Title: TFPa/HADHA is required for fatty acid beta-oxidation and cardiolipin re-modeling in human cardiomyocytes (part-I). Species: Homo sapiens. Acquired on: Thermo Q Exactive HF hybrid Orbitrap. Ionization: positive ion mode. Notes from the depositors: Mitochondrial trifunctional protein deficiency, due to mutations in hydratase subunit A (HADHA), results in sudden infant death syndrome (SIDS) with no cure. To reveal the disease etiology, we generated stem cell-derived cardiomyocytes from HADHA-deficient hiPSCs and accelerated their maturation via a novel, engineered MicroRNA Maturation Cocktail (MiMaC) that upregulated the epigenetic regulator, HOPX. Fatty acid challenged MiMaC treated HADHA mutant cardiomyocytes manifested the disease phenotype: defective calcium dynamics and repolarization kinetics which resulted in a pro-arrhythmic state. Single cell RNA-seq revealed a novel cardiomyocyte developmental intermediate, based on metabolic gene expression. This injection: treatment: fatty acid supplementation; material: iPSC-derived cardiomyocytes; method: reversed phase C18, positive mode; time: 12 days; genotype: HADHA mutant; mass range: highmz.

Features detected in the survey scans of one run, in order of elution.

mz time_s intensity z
1512.1745 390 5.3e5 1
1504.1020 390 2.9e5 1
1534.1563 390 2.8e5 1
1526.0828 390 1.8e5 1
1515.1748 390 7.5e4 -
1522.1444 390 7.1e4 -
1521.6648 390 6.9e4 1
1937.9669 390 6.8e4 1
1523.1680 390 6.6e4 2
1549.1836 390 6.6e4 2
1532.6595 390 6.3e4 2
1646.1653 390 6.0e4 -
1547.1568 390 5.6e4 -
1899.4582 390 4.9e4 -
1920.9213 390 4.7e4 -
1556.6569 390 4.6e4 -
1482.1236 390 6.6e5 1
1617.2677 390 3.5e5 1
1663.3517 390 3.1e5 1
1510.1571 390 2.5e5 1
1480.2017 390 1.8e5 1
1379.8758 390 1.6e5 1
1326.8696 390 1.5e5 -
1953.0130 390 1.2e5 -
1534.6699 390 1.0e5 1
1569.6836 390 9.8e4 1
1557.6790 390 8.3e4 1
1550.7075 390 8.0e4 -
1545.6672 390 7.7e4 1
1639.2382 390 7.3e4 1
1934.4610 390 6.7e4 1
1939.9976 390 6.7e4 1
1490.1612 390 6.7e4 1
1926.4685 390 6.5e4 1
1949.4886 390 6.2e4 1
1211.7479 390 6.1e4 -
1925.9665 390 6.0e4 -
1910.4341 390 5.9e4 1
1511.6786 390 5.9e4 -
1922.9588 390 5.9e4 -
1520.1226 390 5.8e4 -
1913.4639 390 5.5e4 -
1949.9896 390 5.3e4 -
1934.9504 390 5.3e4 2
1351.8793 390 5.2e4 -
1947.4632 390 5.0e4 1
1901.4651 390 4.9e4 -
1924.4467 390 4.9e4 -
1268.8646 390 4.7e4 -
1938.4882 390 4.5e4 2
1576.2230 391 2.1e5 2
1587.7329 391 2.0e5 -
1807.3961 391 1.7e5 1
1582.1915 391 1.5e5 1
1211.4417 391 1.4e5 2
1591.7605 391 1.3e5 -
1578.7454 391 1.2e5 -
1553.2270 391 1.2e5 2
1573.7217 391 1.0e5 1
1964.0157 391 8.1e4 2
1967.5387 391 7.2e4 1
1240.9216 391 6.7e4 2
1918.0135 391 6.3e4 -
1568.6747 391 4.9e4 -
1565.7360 391 4.3e5 1
1618.7904 391 3.3e5 -
1636.2593 391 1.5e5 -
1942.0117 391 1.3e5 1
1941.5191 391 1.2e5 -
1579.2424 391 1.1e5 -
1572.1233 391 1.0e5 1
1602.7498 391 9.8e4 2
1502.1578 391 9.5e4 1
1975.5102 391 9.2e4 2
1978.0268 391 8.7e4 -
1200.9523 391 7.8e4 2
1980.0485 391 6.8e4 -
1208.4312 391 5.7e4 2
1929.0001 391 5.3e4 2
1606.7896 392 4.6e5 2
1608.8030 392 3.6e5 1
1550.1451 392 3.3e5 -
1600.7488 392 3.1e5 -
1486.1579 392 2.8e5 -
1983.5791 392 2.6e5 -
1609.2883 392 2.1e5 -
1599.2515 392 2.1e5 2
1325.8681 392 2.0e5 -
1610.7379 392 2.0e5 1
1962.0898 392 1.8e5 -
1552.1453 392 1.6e5 -
1657.2380 392 1.4e5 -
1552.7310 392 1.4e5 1
1271.4851 392 1.3e5 -
1970.0572 392 1.2e5 -
1623.7532 392 1.2e5 -
1962.5667 392 1.1e5 -
1954.0325 392 1.1e5 1
1562.7249 392 7.9e4 2
1919.5193 392 7.9e4 -
